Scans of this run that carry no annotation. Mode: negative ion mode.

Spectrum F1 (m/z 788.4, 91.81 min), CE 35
[455.2,102]
[456.3,980]
[457.3,999]
[458.4,806]
[701.4,87]
[741.9,172]
[742.6,146]
[750.6,147]
[751.6,174]
[770.0,95]

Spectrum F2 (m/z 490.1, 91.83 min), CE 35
[399.3,13]
[443.3,27]
[444.4,24]
[445.4,13]
[446.1,15]
[452.2,31]
[454.1,999]
[455.4,13]
[471.4,16]
[472.4,13]

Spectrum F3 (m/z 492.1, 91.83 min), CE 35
[445.3,16]
[447.3,16]
[454.1,430]
[455.2,206]
[456.2,999]
[457.4,26]
[473.2,14]
[474.3,66]
[475.4,30]

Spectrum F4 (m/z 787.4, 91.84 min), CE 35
[454.2,74]
[455.4,143]
[456.2,999]
[457.2,311]
[699.6,63]
[700.5,42]
[748.5,62]
[749.6,42]
[750.6,98]
[751.5,40]

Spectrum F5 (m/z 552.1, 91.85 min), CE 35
[203.9,177]
[219.9,257]
[221.9,675]
[454.3,99]
[455.3,336]
[456.2,999]
[506.2,111]
[507.1,82]
[514.3,97]
[516.3,241]

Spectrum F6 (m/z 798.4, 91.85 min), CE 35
[453.7,187]
[454.3,926]
[456.0,101]
[468.2,999]
[741.0,122]
[751.6,803]
[752.5,274]
[762.6,299]
[767.1,100]
[780.7,107]

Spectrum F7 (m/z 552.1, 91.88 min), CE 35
[220.0,388]
[221.8,898]
[455.2,330]
[456.2,999]
[505.4,184]
[507.3,238]
[515.4,350]
[516.3,390]
[533.2,185]
[534.3,145]

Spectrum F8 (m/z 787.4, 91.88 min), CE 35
[417.4,55]
[442.4,70]
[455.6,257]
[456.3,999]
[457.3,369]
[699.6,252]
[700.3,183]
[749.8,154]
[750.8,93]
[751.8,113]

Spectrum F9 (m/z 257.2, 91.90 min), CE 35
[202.8,78]
[211.0,341]
[213.3,370]
[214.3,96]
[220.9,158]
[227.1,97]
[229.0,96]
[239.1,999]
[239.9,111]
[241.0,99]

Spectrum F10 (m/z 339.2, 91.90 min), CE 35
[183.0,292]
[184.1,72]
[204.9,40]
[271.2,167]
[275.1,40]
[295.2,133]
[311.4,55]
[321.2,999]
[322.0,119]
[323.3,482]

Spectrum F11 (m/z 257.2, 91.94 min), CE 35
[195.2,186]
[197.2,206]
[203.0,217]
[211.2,675]
[213.3,250]
[220.9,587]
[239.1,999]
[239.9,199]
[241.1,401]
[257.2,178]

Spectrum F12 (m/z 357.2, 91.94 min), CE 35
[243.3,50]
[257.2,52]
[271.1,63]
[285.3,99]
[299.5,53]
[311.0,56]
[313.2,144]
[323.4,61]
[339.3,999]
[341.2,289]

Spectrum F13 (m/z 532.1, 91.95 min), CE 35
[242.9,93]
[243.9,170]
[257.7,94]
[494.2,91]
[495.3,136]
[496.3,999]
[497.2,219]
[513.2,74]
[514.2,292]
[515.3,117]

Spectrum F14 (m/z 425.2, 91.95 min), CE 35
[143.7,115]
[311.2,127]
[340.3,85]
[353.5,332]
[363.4,171]
[379.4,323]
[381.3,363]
[389.2,301]
[407.2,999]
[408.2,120]

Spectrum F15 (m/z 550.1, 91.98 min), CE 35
[201.7,76]
[219.9,534]
[454.2,999]
[460.4,20]
[503.1,18]
[503.8,20]
[505.2,24]
[514.3,194]
[531.4,63]
[532.3,42]

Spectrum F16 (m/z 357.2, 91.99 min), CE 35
[257.3,43]
[271.2,44]
[285.2,50]
[299.4,71]
[313.2,319]
[315.4,53]
[323.4,86]
[339.3,999]
[340.6,62]
[341.3,244]

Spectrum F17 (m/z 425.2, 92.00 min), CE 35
[319.4,139]
[335.3,121]
[339.1,114]
[353.4,197]
[365.3,139]
[379.2,221]
[380.2,146]
[381.1,494]
[389.5,182]
[407.3,999]

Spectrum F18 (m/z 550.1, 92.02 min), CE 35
[201.9,196]
[219.9,734]
[454.2,999]
[503.6,44]
[504.4,38]
[506.3,41]
[514.2,386]
[531.4,43]
[535.4,25]
[541.6,26]

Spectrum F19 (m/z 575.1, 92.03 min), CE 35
[243.8,39]
[457.2,34]
[486.9,52]
[501.2,154]
[519.2,51]
[520.4,36]
[528.3,73]
[530.1,65]
[531.2,999]
[556.2,55]

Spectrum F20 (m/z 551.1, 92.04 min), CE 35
[201.9,175]
[219.8,999]
[220.8,124]
[454.2,993]
[455.2,405]
[504.6,90]
[505.4,81]
[514.2,334]
[515.3,165]
[533.3,104]

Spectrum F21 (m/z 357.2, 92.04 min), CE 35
[229.2,53]
[243.1,53]
[285.3,49]
[297.3,68]
[299.4,85]
[313.1,300]
[315.4,72]
[323.1,52]
[339.3,999]
[341.3,213]

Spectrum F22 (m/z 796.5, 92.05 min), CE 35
[454.3,999]
[468.2,926]
[656.7,80]
[751.5,501]
[752.6,407]
[753.9,158]
[757.8,80]
[762.5,380]
[780.0,138]
[781.6,123]

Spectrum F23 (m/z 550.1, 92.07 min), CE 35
[201.9,148]
[219.8,696]
[452.9,32]
[454.3,999]
[505.4,57]
[506.4,57]
[513.8,58]
[514.4,286]
[531.5,64]
[532.4,45]

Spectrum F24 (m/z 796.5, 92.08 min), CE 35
[454.3,960]
[468.2,999]
[499.4,141]
[572.5,140]
[749.6,77]
[751.6,410]
[752.5,238]
[761.7,74]
[762.4,562]
[780.4,324]

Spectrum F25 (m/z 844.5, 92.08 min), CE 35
[496.4,156]
[513.6,106]
[514.3,999]
[748.5,289]
[756.0,67]
[760.0,74]
[797.8,93]
[806.0,72]
[808.0,260]
[826.4,215]

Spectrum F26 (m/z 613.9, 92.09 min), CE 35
[524.7,719]
[551.7,922]
[556.3,690]
[567.2,763]
[570.0,734]
[577.7,656]
[579.4,999]
[586.6,684]
[595.4,660]
[596.5,954]

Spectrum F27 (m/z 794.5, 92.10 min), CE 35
[497.3,83]
[699.7,107]
[731.0,689]
[741.4,112]
[748.6,121]
[749.4,999]
[750.1,103]
[762.9,83]
[777.4,184]
[786.6,109]

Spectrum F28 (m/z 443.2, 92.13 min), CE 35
[293.0,271]
[339.4,145]
[353.5,239]
[381.5,176]
[387.4,999]
[389.5,182]
[397.3,148]
[399.4,342]
[407.5,196]
[425.5,399]

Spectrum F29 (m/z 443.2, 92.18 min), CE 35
[293.1,228]
[335.4,168]
[353.3,296]
[374.9,180]
[387.4,999]
[389.4,218]
[399.6,182]
[408.2,174]
[415.5,185]
[425.3,843]

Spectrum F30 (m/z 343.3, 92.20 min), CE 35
[213.3,30]
[263.4,98]
[275.2,45]
[279.3,129]
[280.7,74]
[282.7,22]
[300.0,40]
[325.4,999]
[327.3,159]
[329.0,97]

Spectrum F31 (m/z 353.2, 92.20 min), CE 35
[259.3,130]
[285.1,49]
[291.4,29]
[307.0,33]
[307.9,30]
[309.3,119]
[317.1,63]
[335.2,999]
[336.3,36]
[337.4,229]

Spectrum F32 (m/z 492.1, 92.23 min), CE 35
[424.0,14]
[445.3,14]
[446.0,35]
[454.2,359]
[455.3,210]
[456.3,999]
[457.3,16]
[473.5,34]
[474.2,56]
[475.2,42]

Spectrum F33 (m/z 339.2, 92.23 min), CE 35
[183.0,280]
[184.1,84]
[197.1,39]
[271.3,146]
[275.3,54]
[295.2,107]
[311.2,44]
[321.3,999]
[323.3,261]
[339.3,74]

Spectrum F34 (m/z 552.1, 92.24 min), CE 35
[203.9,178]
[219.9,240]
[221.8,818]
[454.4,168]
[455.4,363]
[456.2,999]
[505.8,170]
[507.3,212]
[515.2,159]
[516.1,304]

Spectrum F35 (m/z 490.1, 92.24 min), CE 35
[343.1,15]
[444.3,21]
[445.4,12]
[446.7,13]
[452.2,28]
[454.2,999]
[455.4,15]
[471.5,54]
[472.3,44]
[489.8,12]

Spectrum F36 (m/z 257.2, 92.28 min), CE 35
[92.9,157]
[167.0,165]
[195.1,317]
[197.2,150]
[202.8,171]
[211.2,745]
[213.0,385]
[221.0,134]
[239.1,999]
[241.1,163]

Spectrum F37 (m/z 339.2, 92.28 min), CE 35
[183.0,281]
[197.1,38]
[268.3,49]
[271.2,196]
[294.7,42]
[295.4,41]
[303.2,35]
[311.3,65]
[321.3,999]
[323.4,311]

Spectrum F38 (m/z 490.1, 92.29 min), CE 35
[425.6,20]
[443.4,28]
[444.2,56]
[446.2,21]
[452.4,27]
[454.2,999]
[455.3,19]
[471.5,41]
[472.3,74]
[473.4,31]

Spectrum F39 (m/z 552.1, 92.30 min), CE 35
[203.8,210]
[220.9,89]
[221.9,435]
[319.6,97]
[455.1,281]
[456.3,999]
[490.0,129]
[507.4,219]
[516.5,143]
[533.7,195]

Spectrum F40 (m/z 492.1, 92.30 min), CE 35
[242.1,55]
[445.4,40]
[454.2,364]
[455.2,196]
[456.2,999]
[473.3,140]
[474.2,144]
[475.2,100]
[475.9,52]
[477.0,36]

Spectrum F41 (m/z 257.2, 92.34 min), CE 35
[155.1,72]
[195.1,320]
[197.1,292]
[211.3,681]
[213.2,973]
[220.9,175]
[239.2,999]
[240.5,252]
[241.3,134]
[242.0,101]

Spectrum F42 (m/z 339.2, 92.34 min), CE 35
[182.9,370]
[184.0,64]
[197.0,80]
[245.2,65]
[271.2,187]
[295.2,74]
[311.3,42]
[321.3,999]
[322.1,46]
[323.4,257]

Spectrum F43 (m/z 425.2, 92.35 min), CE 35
[253.4,199]
[277.4,257]
[353.3,329]
[363.5,178]
[379.3,210]
[380.9,344]
[389.2,333]
[397.3,283]
[405.5,352]
[407.4,999]

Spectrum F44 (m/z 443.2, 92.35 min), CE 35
[293.2,120]
[353.3,460]
[355.2,192]
[387.4,999]
[388.3,162]
[389.3,166]
[399.3,147]
[407.4,234]
[424.7,273]
[425.6,453]

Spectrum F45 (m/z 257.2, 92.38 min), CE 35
[156.0,107]
[169.1,82]
[195.1,144]
[197.0,89]
[199.1,81]
[211.1,498]
[213.1,469]
[221.1,124]
[239.1,999]
[241.3,327]

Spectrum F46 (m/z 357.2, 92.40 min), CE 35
[229.1,41]
[257.3,36]
[269.4,34]
[285.2,54]
[299.1,56]
[313.2,64]
[321.2,43]
[323.2,63]
[339.2,999]
[341.3,216]

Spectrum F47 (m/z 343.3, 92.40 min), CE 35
[267.5,30]
[280.4,23]
[287.0,24]
[293.1,21]
[299.2,44]
[307.1,35]
[311.4,160]
[325.4,999]
[327.6,94]
[343.2,23]

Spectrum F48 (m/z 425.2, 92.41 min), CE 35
[271.2,149]
[353.4,356]
[363.6,153]
[371.1,305]
[379.5,144]
[381.4,691]
[382.1,195]
[389.5,562]
[406.9,470]
[407.5,999]

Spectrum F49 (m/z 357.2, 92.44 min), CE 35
[171.1,49]
[229.2,37]
[263.4,43]
[285.2,56]
[299.2,82]
[313.1,68]
[315.1,63]
[323.3,77]
[339.3,999]
[341.3,176]

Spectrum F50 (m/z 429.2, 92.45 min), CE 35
[301.2,196]
[325.4,299]
[339.3,572]
[341.4,986]
[343.3,190]
[354.8,139]
[393.3,232]
[410.6,449]
[411.3,999]
[413.6,424]

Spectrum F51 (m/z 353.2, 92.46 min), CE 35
[241.2,41]
[259.4,156]
[285.3,37]
[295.3,40]
[297.3,51]
[309.5,86]
[317.1,45]
[335.2,999]
[336.3,35]
[337.3,229]

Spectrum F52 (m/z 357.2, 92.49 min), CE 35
[187.1,43]
[229.0,62]
[257.2,52]
[271.3,93]
[285.2,40]
[297.4,56]
[313.3,87]
[323.2,82]
[339.3,999]
[341.3,173]

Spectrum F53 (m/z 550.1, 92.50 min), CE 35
[202.0,162]
[219.9,795]
[454.3,999]
[482.1,89]
[503.7,109]
[505.4,177]
[513.1,188]
[514.3,330]
[531.3,135]
[532.3,207]

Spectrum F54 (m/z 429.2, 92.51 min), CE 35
[211.3,253]
[339.4,857]
[341.3,999]
[357.4,345]
[361.1,332]
[367.4,192]
[385.2,832]
[410.7,726]
[411.4,333]
[412.0,540]

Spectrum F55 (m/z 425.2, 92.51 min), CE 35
[335.4,118]
[351.3,146]
[357.4,135]
[363.3,89]
[365.2,126]
[379.6,108]
[381.3,263]
[389.1,179]
[407.3,999]
[408.0,176]

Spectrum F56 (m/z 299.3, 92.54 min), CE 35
[239.3,147]
[253.4,754]
[254.6,299]
[255.4,307]
[262.1,162]
[263.0,190]
[263.9,379]
[281.2,999]
[283.0,580]
[284.2,259]

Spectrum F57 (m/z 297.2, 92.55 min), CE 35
[183.0,322]
[184.0,87]
[197.0,93]
[198.0,55]
[225.2,61]
[253.3,999]
[261.3,58]
[262.0,188]
[279.2,558]
[297.3,59]

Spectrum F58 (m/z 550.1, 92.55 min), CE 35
[201.8,121]
[219.8,336]
[396.1,124]
[454.2,999]
[494.3,141]
[495.5,211]
[505.9,252]
[513.6,369]
[514.2,256]
[532.0,174]

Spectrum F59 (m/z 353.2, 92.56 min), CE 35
[241.2,25]
[259.3,121]
[265.2,13]
[285.1,39]
[309.4,86]
[311.6,17]
[317.0,21]
[335.2,999]
[336.1,52]
[337.4,277]

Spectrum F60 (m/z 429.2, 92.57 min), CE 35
[163.2,194]
[263.5,180]
[323.5,165]
[339.2,632]
[341.4,999]
[383.3,226]
[393.0,242]
[410.4,228]
[411.4,507]
[412.4,200]

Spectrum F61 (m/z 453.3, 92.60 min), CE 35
[200.9,45]
[306.1,14]
[357.2,13]
[385.2,18]
[390.4,16]
[391.3,21]
[407.4,999]
[409.5,34]
[417.5,11]
[435.1,115]

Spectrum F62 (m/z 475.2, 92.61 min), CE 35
[227.1,231]
[329.4,159]
[403.2,354]
[407.2,420]
[430.5,145]
[431.3,368]
[435.2,197]
[455.2,296]
[457.1,999]
[457.9,224]

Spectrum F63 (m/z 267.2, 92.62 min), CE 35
[181.2,21]
[183.2,16]
[193.2,18]
[205.2,16]
[207.3,38]
[209.2,44]
[221.1,25]
[223.3,127]
[239.3,131]
[249.2,999]

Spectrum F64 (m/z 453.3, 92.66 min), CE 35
[200.9,33]
[369.4,18]
[381.6,21]
[390.4,39]
[392.2,16]
[407.4,999]
[417.4,32]
[434.4,53]
[435.5,102]
[439.3,19]

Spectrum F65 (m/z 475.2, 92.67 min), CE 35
[342.0,134]
[387.4,224]
[399.2,141]
[403.3,178]
[421.0,161]
[429.0,150]
[431.4,428]
[439.3,183]
[457.3,999]
[459.3,179]

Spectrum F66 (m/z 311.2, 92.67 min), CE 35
[183.0,999]
[184.0,205]
[196.9,158]
[198.0,66]
[247.3,155]
[248.7,61]
[249.3,333]
[267.2,180]
[293.2,547]
[311.2,186]

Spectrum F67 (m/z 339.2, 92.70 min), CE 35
[183.0,363]
[183.9,58]
[197.1,49]
[271.3,182]
[277.2,32]
[295.3,112]
[311.4,50]
[321.2,999]
[321.8,50]
[323.4,279]

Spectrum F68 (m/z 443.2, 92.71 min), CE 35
[283.0,143]
[313.2,205]
[335.3,212]
[353.4,402]
[387.4,999]
[389.6,129]
[399.5,140]
[407.3,159]
[424.8,363]
[425.4,337]

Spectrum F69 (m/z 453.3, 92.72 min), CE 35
[200.8,47]
[279.2,37]
[365.5,16]
[390.6,34]
[391.6,30]
[395.7,17]
[407.4,999]
[430.6,17]
[435.2,173]
[436.3,13]

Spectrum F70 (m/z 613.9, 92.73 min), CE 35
[238.1,739]
[488.9,436]
[528.3,465]
[539.3,566]
[546.4,556]
[568.1,436]
[591.0,484]
[595.3,433]
[596.1,818]
[596.8,999]

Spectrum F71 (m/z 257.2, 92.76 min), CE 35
[92.7,113]
[195.2,102]
[197.2,179]
[211.2,866]
[213.2,421]
[219.0,94]
[221.1,153]
[229.3,111]
[239.1,999]
[240.5,90]

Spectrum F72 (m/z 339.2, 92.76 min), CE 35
[183.0,265]
[184.1,48]
[245.4,36]
[271.2,229]
[295.3,86]
[297.3,42]
[311.4,38]
[321.2,999]
[323.3,286]
[339.4,34]

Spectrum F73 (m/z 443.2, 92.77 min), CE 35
[335.2,211]
[353.4,312]
[387.4,999]
[388.5,307]
[389.3,290]
[397.2,200]
[398.9,188]
[407.4,433]
[424.5,198]
[426.0,240]

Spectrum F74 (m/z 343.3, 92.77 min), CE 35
[281.2,42]
[299.0,49]
[300.2,22]
[301.0,20]
[308.4,30]
[311.4,74]
[315.3,21]
[325.3,999]
[326.2,25]
[327.5,55]

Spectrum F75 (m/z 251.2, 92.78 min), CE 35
[160.9,43]
[183.3,53]
[195.2,68]
[207.2,132]
[209.2,999]
[214.9,116]
[223.2,176]
[233.1,234]
[235.2,44]
[251.2,164]

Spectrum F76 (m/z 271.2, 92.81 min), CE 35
[211.2,34]
[212.9,44]
[215.0,35]
[223.2,22]
[225.3,605]
[226.9,139]
[235.2,221]
[251.3,36]
[253.2,999]
[255.2,43]

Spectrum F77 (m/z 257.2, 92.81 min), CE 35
[94.6,85]
[195.1,49]
[197.2,95]
[211.2,500]
[213.3,208]
[221.0,95]
[229.3,108]
[239.1,999]
[240.0,62]
[241.1,75]

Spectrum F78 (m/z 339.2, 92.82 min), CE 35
[169.9,50]
[183.0,340]
[184.1,54]
[268.6,39]
[271.3,189]
[295.2,123]
[321.3,999]
[322.1,64]
[323.3,305]
[339.2,44]

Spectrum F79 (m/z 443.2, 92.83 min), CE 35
[335.3,121]
[337.3,110]
[339.2,132]
[353.2,282]
[383.4,162]
[387.5,999]
[389.5,155]
[399.2,192]
[415.6,188]
[425.3,325]

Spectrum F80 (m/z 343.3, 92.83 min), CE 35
[206.2,15]
[263.2,15]
[281.5,19]
[299.2,45]
[300.8,18]
[302.9,29]
[311.1,74]
[325.3,999]
[326.4,56]
[327.3,82]

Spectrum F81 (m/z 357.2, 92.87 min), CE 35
[215.1,38]
[229.1,51]
[243.2,42]
[271.3,93]
[285.2,66]
[297.3,41]
[299.2,39]
[323.3,56]
[339.3,999]
[341.4,308]

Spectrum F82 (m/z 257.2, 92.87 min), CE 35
[167.2,110]
[179.2,105]
[195.1,265]
[199.0,78]
[211.2,999]
[213.3,423]
[215.0,99]
[220.8,373]
[239.2,758]
[241.1,460]

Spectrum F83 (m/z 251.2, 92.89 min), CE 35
[153.0,70]
[195.1,128]
[196.9,34]
[207.2,138]
[209.2,999]
[215.1,85]
[223.1,91]
[233.3,77]
[235.4,29]
[251.1,101]

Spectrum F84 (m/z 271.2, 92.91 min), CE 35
[139.1,23]
[197.2,20]
[209.2,25]
[211.2,30]
[225.3,427]
[226.9,140]
[235.1,179]
[251.4,46]
[253.2,999]
[255.3,43]

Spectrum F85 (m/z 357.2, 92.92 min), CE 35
[215.3,39]
[229.4,44]
[243.3,55]
[297.2,42]
[313.2,44]
[315.4,35]
[321.2,36]
[323.1,32]
[339.3,999]
[341.2,219]

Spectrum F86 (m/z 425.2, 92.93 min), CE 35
[351.4,163]
[353.2,329]
[357.3,166]
[363.5,160]
[371.1,159]
[378.9,184]
[381.5,152]
[389.3,307]
[407.4,999]
[408.1,167]

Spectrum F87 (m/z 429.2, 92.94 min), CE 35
[263.2,330]
[321.4,233]
[339.4,834]
[341.3,826]
[343.3,363]
[349.4,412]
[370.8,472]
[385.3,430]
[386.0,239]
[411.1,999]

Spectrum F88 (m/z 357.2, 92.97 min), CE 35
[215.1,55]
[229.0,39]
[243.2,43]
[285.2,42]
[297.3,43]
[299.3,57]
[313.2,48]
[323.3,55]
[339.3,999]
[341.3,137]

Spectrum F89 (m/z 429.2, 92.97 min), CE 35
[281.2,298]
[339.3,999]
[341.3,761]
[343.5,246]
[357.6,203]
[383.0,458]
[393.4,565]
[411.3,915]
[412.2,365]
[413.1,223]

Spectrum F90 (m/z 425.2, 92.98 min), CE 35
[170.9,111]
[329.8,78]
[335.4,113]
[353.3,198]
[363.5,68]
[380.5,134]
[381.3,240]
[388.9,110]
[407.2,999]
[407.9,248]

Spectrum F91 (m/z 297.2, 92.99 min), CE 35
[183.0,262]
[183.9,79]
[198.2,41]
[225.3,78]
[237.1,48]
[239.2,45]
[251.3,59]
[253.2,999]
[261.9,439]
[279.2,516]

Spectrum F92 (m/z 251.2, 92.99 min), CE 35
[182.9,31]
[195.2,71]
[207.1,111]
[209.2,999]
[214.9,79]
[223.6,44]
[233.2,143]
[235.0,47]
[237.0,35]
[251.3,60]

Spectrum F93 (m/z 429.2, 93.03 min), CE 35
[263.4,169]
[339.3,612]
[341.1,300]
[355.2,136]
[366.4,167]
[367.5,185]
[385.2,248]
[386.0,272]
[393.3,146]
[411.2,999]

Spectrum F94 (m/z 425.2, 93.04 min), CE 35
[325.3,198]
[335.5,188]
[339.2,138]
[353.1,432]
[357.2,350]
[363.3,276]
[381.1,802]
[389.1,393]
[405.0,170]
[407.3,999]

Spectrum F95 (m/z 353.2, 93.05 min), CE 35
[183.0,23]
[223.5,26]
[241.3,23]
[257.3,19]
[259.2,58]
[285.2,33]
[309.3,53]
[315.1,25]
[335.3,999]
[337.3,224]

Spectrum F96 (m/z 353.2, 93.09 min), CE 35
[153.1,26]
[259.2,164]
[277.3,27]
[281.2,36]
[285.5,45]
[309.3,77]
[317.2,36]
[324.8,27]
[335.3,999]
[337.3,243]

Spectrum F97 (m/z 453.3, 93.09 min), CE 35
[200.9,20]
[255.4,13]
[327.7,12]
[407.4,999]
[409.3,22]
[414.9,16]
[417.3,23]
[424.5,15]
[426.0,10]
[435.2,75]

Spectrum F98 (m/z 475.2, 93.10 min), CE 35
[315.3,192]
[391.1,224]
[403.3,398]
[407.2,314]
[431.1,190]
[439.0,390]
[456.7,492]
[457.6,999]
[458.3,410]
[459.4,303]

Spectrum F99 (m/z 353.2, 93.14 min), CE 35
[169.1,29]
[183.0,30]
[259.3,149]
[277.2,32]
[283.2,34]
[290.6,30]
[291.3,27]
[309.1,62]
[335.3,999]
[337.2,255]

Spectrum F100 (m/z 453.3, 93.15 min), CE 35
[200.9,71]
[331.4,11]
[381.2,23]
[392.9,12]
[407.4,999]
[409.4,26]
[417.3,46]
[435.3,62]
[437.2,19]
[453.3,18]

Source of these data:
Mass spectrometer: LTQ-FT (Thermo Fisher Scientific)
This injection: blank injection
Dataset: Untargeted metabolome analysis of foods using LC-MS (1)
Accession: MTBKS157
